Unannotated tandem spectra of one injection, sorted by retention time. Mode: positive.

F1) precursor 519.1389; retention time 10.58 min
# Major (>30%)
299.061; 344.975
# Moderate (5-30%)
207.032; 225.043; 239.091; 240.092; 265.016; 267.000; 281.049; 282.053; 283.030; 300.059; 301.054; 326.962; 345.975; 346.980; 359.031; 416.030

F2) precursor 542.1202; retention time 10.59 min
# Major (>30%)
542.119
# Moderate (5-30%)
283.048; 299.062; 300.062; 301.059; 302.060; 303.055; 346.974; 348.970; 418.035
# Minor (<5%)
227.042; 282.051; 284.046; 285.039; 328.970; 347.977; 361.024; 362.030

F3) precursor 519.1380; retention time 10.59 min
# Major (>30%)
281.051; 299.060; 300.062
# Moderate (5-30%)
225.045; 239.095; 282.052; 283.033; 285.011; 301.056; 302.057; 326.963; 328.961; 344.975; 345.978; 359.028
# Minor (<5%)
207.033; 284.024; 341.019

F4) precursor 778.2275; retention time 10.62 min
# Major (>30%)
223.065; 285.011; 299.062; 355.074; 356.080; 357.067; 359.034; 360.027; 361.027; 373.085; 430.082
# Moderate (5-30%)
300.061; 341.023; 342.021; 371.106; 374.082; 429.084; 591.530

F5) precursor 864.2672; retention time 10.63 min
# Major (>30%)
237.077; 299.059; 355.069; 356.068; 359.028
# Moderate (5-30%)
223.061; 238.079; 281.049; 285.008; 300.062; 341.015; 357.072; 360.032; 371.104; 373.083; 415.040; 429.090; 431.085

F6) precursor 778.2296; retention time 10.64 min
# Major (>30%)
223.068; 225.038; 299.058; 341.026; 355.071; 356.074; 359.024; 371.104
# Moderate (5-30%)
266.996; 281.051; 286.014; 287.010; 300.061; 357.078; 359.074; 361.029; 375.081; 430.090

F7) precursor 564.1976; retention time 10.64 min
# Major (>30%)
237.078; 310.312
# Moderate (5-30%)
223.062; 225.037; 255.083; 282.277; 283.283; 309.319; 353.322; 442.247; 562.311
# Minor (<5%)
199.163; 233.073; 255.224; 562.531

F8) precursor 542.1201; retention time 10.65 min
# Major (>30%)
301.060; 542.120
# Moderate (5-30%)
239.095; 281.047; 282.052; 283.049; 285.047; 299.058; 300.063; 302.060; 303.058; 345.977; 346.975; 347.973; 348.977; 362.024; 418.034; 419.032

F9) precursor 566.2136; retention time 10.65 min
# Major (>30%)
237.078; 282.282; 310.308
# Moderate (5-30%)
218.013; 227.023; 238.083; 239.079; 247.013; 283.281; 284.277; 299.303; 308.322; 309.325; 381.297; 432.078; 475.406; 526.944; 563.373

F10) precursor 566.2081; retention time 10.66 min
# Major (>30%)
237.084; 282.280; 310.302
# Moderate (5-30%)
205.123; 225.042; 233.983; 237.048; 238.077; 239.076; 268.291; 283.275; 309.321; 311.090; 311.319; 326.134; 503.447; 563.372; 563.513

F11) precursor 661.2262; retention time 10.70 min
# Major (>30%)
237.081; 238.080; 239.079; 313.096
# Moderate (5-30%)
209.061; 223.063; 223.247; 240.074; 256.096; 301.060; 311.090; 312.093; 357.067; 376.314; 495.261; 496.272; 497.133; 551.331

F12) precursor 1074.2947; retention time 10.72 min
# Major (>30%)
223.064; 299.059; 355.070; 356.075; 371.101; 429.093
# Moderate (5-30%)
222.082; 224.066; 256.915; 268.977; 281.054; 301.054; 303.037; 357.073; 360.029; 372.104; 373.093; 430.084

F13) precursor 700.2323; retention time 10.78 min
# Major (>30%)
299.060; 355.069; 359.028
# Moderate (5-30%)
223.063; 225.043; 268.982; 281.052; 285.009; 286.009; 300.062; 341.018; 356.070; 357.065; 360.027; 361.029; 371.101; 373.080; 429.087

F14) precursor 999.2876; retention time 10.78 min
# Major (>30%)
299.059; 355.068; 356.072; 371.100; 429.086
# Moderate (5-30%)
223.063; 281.048; 285.008; 300.061; 341.016; 357.072; 359.027; 360.030; 372.098; 373.090; 430.089; 445.118; 446.124

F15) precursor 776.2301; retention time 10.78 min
# Major (>30%)
299.059; 355.070; 356.071; 359.024
# Moderate (5-30%)
223.063; 225.041; 227.022; 239.098; 285.012; 300.061; 341.021; 357.073; 360.025; 371.100; 415.033; 475.006; 476.004; 563.077

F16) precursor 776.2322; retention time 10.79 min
# Major (>30%)
299.065; 355.066; 359.028; 475.001
# Moderate (5-30%)
221.080; 223.065; 239.097; 341.021; 356.065; 357.058; 358.067; 361.034; 371.110; 373.076; 415.038; 431.098; 476.002; 478.956

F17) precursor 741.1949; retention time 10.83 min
# Major (>30%)
282.049; 299.060; 359.027
# Moderate (5-30%)
225.040; 227.045; 239.101; 281.048; 285.003; 300.064; 301.060; 344.973; 345.973; 356.061; 409.953; 415.040; 434.299; 461.196; 600.505

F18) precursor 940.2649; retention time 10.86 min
# Major (>30%)
223.062; 237.077; 299.058; 300.059; 355.070; 429.098
# Moderate (5-30%)
207.030; 207.116; 225.066; 226.041; 238.083; 239.073; 341.008; 356.062; 359.028; 371.110; 372.131; 880.762

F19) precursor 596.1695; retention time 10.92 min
# Major (>30%)
239.094; 355.068; 356.069
# Moderate (5-30%)
221.085; 225.041; 240.096; 266.997; 268.997; 285.010; 299.065; 300.062; 303.020; 357.061; 373.087; 400.987; 401.985; 418.994; 420.992

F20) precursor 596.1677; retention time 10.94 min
# Major (>30%)
221.086; 239.095; 240.097; 268.988; 285.008; 299.061; 300.061; 303.023; 326.967; 345.971; 355.070; 356.071; 357.066; 400.976
# Moderate (5-30%)
267.003; 373.079; 401.982; 417.045

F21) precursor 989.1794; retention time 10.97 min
# Major (>30%)
929.223; 930.223; 931.223; 932.231
# Moderate (5-30%)
225.071; 299.081; 343.020; 355.070; 356.066; 371.085; 415.026; 416.028; 419.987; 479.005; 541.128; 603.527; 931.128; 933.221

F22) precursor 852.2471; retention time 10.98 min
# Major (>30%)
299.062; 355.071; 356.069; 357.065; 358.067; 359.029; 429.088; 430.090; 808.001
# Moderate (5-30%)
225.043; 238.079; 268.984; 283.067; 285.020; 303.015; 371.096; 372.103; 416.040

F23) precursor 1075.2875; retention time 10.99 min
# Major (>30%)
299.061; 355.070; 371.101; 429.092
# Moderate (5-30%)
223.064; 225.040; 281.052; 285.008; 300.061; 356.070; 357.068; 359.031; 361.026; 372.102; 373.099; 430.087; 431.083; 445.118

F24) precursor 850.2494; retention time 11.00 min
# Major (>30%)
299.064; 355.070; 359.027; 371.101; 429.088; 807.999
# Moderate (5-30%)
223.062; 226.041; 269.985; 301.051; 304.999; 341.016; 342.016; 356.072; 357.068; 360.028; 373.080; 431.080

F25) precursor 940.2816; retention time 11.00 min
# Major (>30%)
237.081; 299.056; 341.020; 355.072; 356.063; 371.104; 373.082; 429.090
# Moderate (5-30%)
223.063; 224.060; 239.098; 266.992; 283.026; 357.090; 360.021; 416.037; 600.507; 881.745

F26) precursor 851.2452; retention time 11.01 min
# Major (>30%)
355.069
# Moderate (5-30%)
281.048; 285.007; 297.087; 299.071; 300.061; 341.015; 356.075; 357.062; 358.071; 359.027; 360.032; 371.105; 372.110; 415.037; 429.083; 432.099; 808.014

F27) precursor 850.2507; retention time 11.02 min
# Major (>30%)
299.059; 355.069; 371.103
# Moderate (5-30%)
225.040; 227.024; 281.048; 283.045; 285.009; 342.034; 343.024; 356.071; 359.024; 372.104; 373.089; 429.088; 489.054; 705.491; 808.012

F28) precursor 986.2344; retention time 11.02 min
# Major (>30%)
285.008; 299.057; 346.972; 355.068; 356.069; 359.025; 416.046; 418.992; 475.000; 489.051; 549.027; 565.075; 581.132; 929.234
# Moderate (5-30%)
221.081; 357.063; 373.079; 419.992

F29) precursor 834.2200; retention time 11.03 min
# Major (>30%)
223.065; 355.069
# Moderate (5-30%)
225.045; 241.182; 284.035; 285.016; 286.012; 299.061; 300.064; 341.016; 342.022; 356.066; 357.071; 358.055; 359.019; 360.028; 401.970; 429.089

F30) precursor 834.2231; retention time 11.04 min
# Major (>30%)
299.060; 355.068
# Moderate (5-30%)
223.059; 224.063; 225.042; 283.028; 285.011; 300.053; 301.075; 324.142; 343.033; 357.063; 359.027; 360.032; 361.021; 373.079; 374.084; 679.440

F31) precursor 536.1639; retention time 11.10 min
# Major (>30%)
281.050; 282.277; 299.061
# Moderate (5-30%)
221.085; 223.064; 225.049; 239.100; 281.287; 282.051; 283.033; 284.098; 300.061; 301.064; 328.963; 344.978; 345.977; 379.283; 415.030

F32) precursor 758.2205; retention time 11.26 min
# Major (>30%)
239.095; 281.053; 299.061; 359.028; 415.036; 429.088
# Moderate (5-30%)
225.043; 282.060; 283.050; 300.060; 341.016; 344.976; 355.072; 360.030; 361.025; 416.037; 475.002; 503.112

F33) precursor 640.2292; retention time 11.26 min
# Major (>30%)
237.080; 238.080
# Moderate (5-30%)
225.048; 239.076; 300.065
# Minor (<5%)
223.062; 224.058; 226.041; 227.028; 312.092

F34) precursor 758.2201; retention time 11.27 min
# Major (>30%)
239.093; 299.062; 355.069; 359.027; 415.036
# Moderate (5-30%)
207.030; 225.040; 281.051; 285.006; 300.062; 301.059; 341.019; 360.028; 361.023; 416.034; 429.086; 430.091; 475.999

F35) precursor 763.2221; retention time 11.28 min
# Major (>30%)
241.092; 299.059; 300.064; 301.061; 356.069; 357.070; 359.031; 360.026; 361.025; 416.039; 417.038
# Moderate (5-30%)
225.041; 239.095; 240.100; 285.008; 341.018; 355.065; 362.028

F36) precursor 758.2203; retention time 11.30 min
# Major (>30%)
239.093; 281.050; 299.060; 355.069; 359.028; 415.035
# Moderate (5-30%)
225.042; 282.052; 300.063; 301.061; 341.018; 344.978; 356.070; 360.027; 416.036; 417.031; 429.086; 503.104

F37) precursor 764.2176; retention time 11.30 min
# Major (>30%)
240.098; 241.092; 299.059; 300.062; 301.060; 355.072; 359.029; 360.029; 361.026; 362.024; 416.038
# Moderate (5-30%)
225.045; 285.011; 356.072; 357.065; 415.037; 417.034; 418.034

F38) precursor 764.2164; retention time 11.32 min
# Major (>30%)
239.093; 299.061; 300.063; 301.059; 357.071; 359.029; 360.029; 361.026; 415.038; 417.033
# Moderate (5-30%)
227.040; 240.095; 283.051; 302.063; 355.069; 416.037; 418.035; 431.081

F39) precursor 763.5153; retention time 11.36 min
# Major (>30%)
239.092; 281.049; 299.060; 300.061; 301.058; 341.018; 357.070; 359.029; 360.025; 361.024; 362.023; 417.033; 418.036
# Moderate (5-30%)
342.018; 416.036; 429.091; 431.084; 505.112

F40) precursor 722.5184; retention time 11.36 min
# Major (>30%)
495.256; 551.328; 607.389; 608.401; 685.432
# Moderate (5-30%)
240.071; 496.264; 497.271; 551.438; 552.328; 553.340; 663.498; 664.448; 686.426; 719.470
# Minor (<5%)
500.376; 577.514; 609.331

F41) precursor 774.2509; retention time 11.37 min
# Major (>30%)
285.010; 299.061; 355.067; 356.066; 359.028
# Moderate (5-30%)
223.064; 225.042; 266.997; 281.049; 297.077; 341.018; 357.067; 360.024; 361.022; 371.098; 373.083; 429.087; 431.095

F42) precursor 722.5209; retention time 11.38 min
# Major (>30%)
495.262; 496.265; 551.323; 552.322; 607.398; 685.434
# Moderate (5-30%)
217.149; 356.091; 439.221; 478.285; 487.314; 551.269; 553.325; 608.395; 663.453; 664.449; 686.433; 719.534

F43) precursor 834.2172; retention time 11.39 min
# Major (>30%)
223.064; 299.059; 355.068; 356.068; 359.025
# Moderate (5-30%)
225.044; 266.996; 281.051; 283.031; 285.007; 286.008; 300.059; 341.012; 357.066; 371.103; 373.081; 429.090; 430.087

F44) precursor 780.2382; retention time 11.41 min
# Major (>30%)
299.062; 300.063; 301.059; 355.070; 356.069; 357.067; 360.026; 361.020
# Moderate (5-30%)
223.067; 269.976; 285.009; 287.005; 302.065; 358.072; 359.033; 362.031; 373.102; 374.075

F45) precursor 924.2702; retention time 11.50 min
# Major (>30%)
223.066; 225.046; 299.064; 355.069; 356.071; 359.026; 371.098; 460.962; 922.022
# Moderate (5-30%)
285.011; 297.077; 341.020; 360.028; 361.023; 429.083; 430.085; 431.086; 475.016

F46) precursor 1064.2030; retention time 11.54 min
# Major (>30%)
1003.235; 1004.240; 1005.238; 1006.237
# Moderate (5-30%)
223.062; 233.085; 355.069; 360.020; 373.103; 743.987; 831.043; 888.467; 958.158; 1005.113; 1007.262; 1009.264
# Minor (<5%)
1004.949; 1008.258

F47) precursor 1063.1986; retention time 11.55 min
# Major (>30%)
1003.245; 1004.245; 1005.246; 1006.236
# Moderate (5-30%)
299.055; 420.000; 429.089; 541.136; 542.109; 615.125; 757.019; 906.066; 1001.299; 1005.126; 1005.575; 1007.223
# Minor (<5%)
507.101; 1008.221

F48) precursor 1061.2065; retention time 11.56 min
# Major (>30%)
1003.249; 1004.267; 1005.243; 1006.231
# Moderate (5-30%)
223.067; 355.102; 356.067; 357.068; 373.093; 429.080; 432.073; 476.029; 489.047; 490.060; 492.047; 541.111; 813.119; 850.058

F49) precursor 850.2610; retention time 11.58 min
# Major (>30%)
355.064; 808.005
# Moderate (5-30%)
203.130; 258.037; 267.997; 285.973; 287.000; 299.055; 301.055; 356.067; 360.036; 369.085; 371.097; 415.026; 429.083; 431.071; 531.393; 704.498

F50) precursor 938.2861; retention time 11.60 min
# Major (>30%)
237.081; 299.069; 355.070; 356.070; 359.029; 371.099; 429.088
# Moderate (5-30%)
285.008; 297.076; 341.019; 357.071; 358.061; 361.021; 372.103; 373.091; 415.034; 430.088; 431.100

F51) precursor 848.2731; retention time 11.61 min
# Major (>30%)
299.060; 355.065; 356.071; 357.058; 359.024; 429.093
# Moderate (5-30%)
225.040; 257.083; 268.983; 281.049; 297.088; 360.032; 371.101; 373.082; 430.085; 431.076; 676.119; 804.639

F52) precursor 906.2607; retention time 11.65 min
# Major (>30%)
239.094; 355.066; 359.028; 429.087
# Moderate (5-30%)
222.089; 225.044; 240.101; 281.051; 299.072; 301.061; 341.017; 371.102; 373.084; 415.035; 417.039; 418.992; 430.092; 431.081

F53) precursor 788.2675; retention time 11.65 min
# Major (>30%)
237.080
# Moderate (5-30%)
221.081; 238.082; 239.077; 241.084; 285.011; 311.097; 341.018; 355.070; 355.256; 359.024; 360.023; 371.105; 400.978; 591.134; 607.384; 715.625; 786.630

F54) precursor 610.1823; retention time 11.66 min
# Major (>30%)
239.094; 285.009; 299.058; 355.069; 356.073
# Moderate (5-30%)
221.081; 266.996; 268.977; 281.055; 286.009; 300.062; 303.011; 357.066; 373.084; 400.990; 401.988; 415.033; 418.991

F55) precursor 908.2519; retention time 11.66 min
# Major (>30%)
239.090; 299.054; 300.056; 355.067; 356.071; 357.061; 359.024; 371.095; 429.083; 430.101; 431.085
# Moderate (5-30%)
221.088; 240.092; 285.003; 361.029; 369.123; 372.092; 445.130

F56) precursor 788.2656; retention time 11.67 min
# Major (>30%)
237.078
# Moderate (5-30%)
227.023; 238.083; 239.073; 240.083; 311.099; 351.206; 355.072; 359.030; 461.176; 493.222; 786.028; 786.560
# Minor (<5%)
356.118; 431.087; 692.856

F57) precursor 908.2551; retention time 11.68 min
# Major (>30%)
225.038; 239.095; 299.059; 355.068; 356.073; 357.066; 359.028; 429.088
# Moderate (5-30%)
221.089; 222.083; 241.083; 300.058; 301.057; 341.013; 342.023; 360.025; 361.028; 430.091

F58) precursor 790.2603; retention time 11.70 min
# Major (>30%)
237.077; 238.079
# Moderate (5-30%)
223.060; 237.164; 239.074; 239.096; 299.061; 311.092; 355.067; 356.068; 359.039; 360.049; 426.189; 429.082; 496.271; 551.331; 787.053; 787.701

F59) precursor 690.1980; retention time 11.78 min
# Major (>30%)
343.013; 356.068; 357.068; 358.067; 359.028; 360.026; 361.026; 362.024
# Moderate (5-30%)
225.041; 226.044; 239.094; 241.092; 287.010; 300.064; 341.016; 344.014; 431.083; 432.083

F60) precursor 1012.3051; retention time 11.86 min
# Major (>30%)
237.076; 299.061; 355.067; 359.028; 371.101
# Moderate (5-30%)
238.078; 239.076; 281.051; 285.006; 297.084; 300.060; 356.067; 357.067; 360.025; 372.096; 373.092; 429.085; 431.086

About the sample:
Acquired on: maXis
Method: C18 reversed phase, ESI, maXis Q-TOF
Run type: blank
Project: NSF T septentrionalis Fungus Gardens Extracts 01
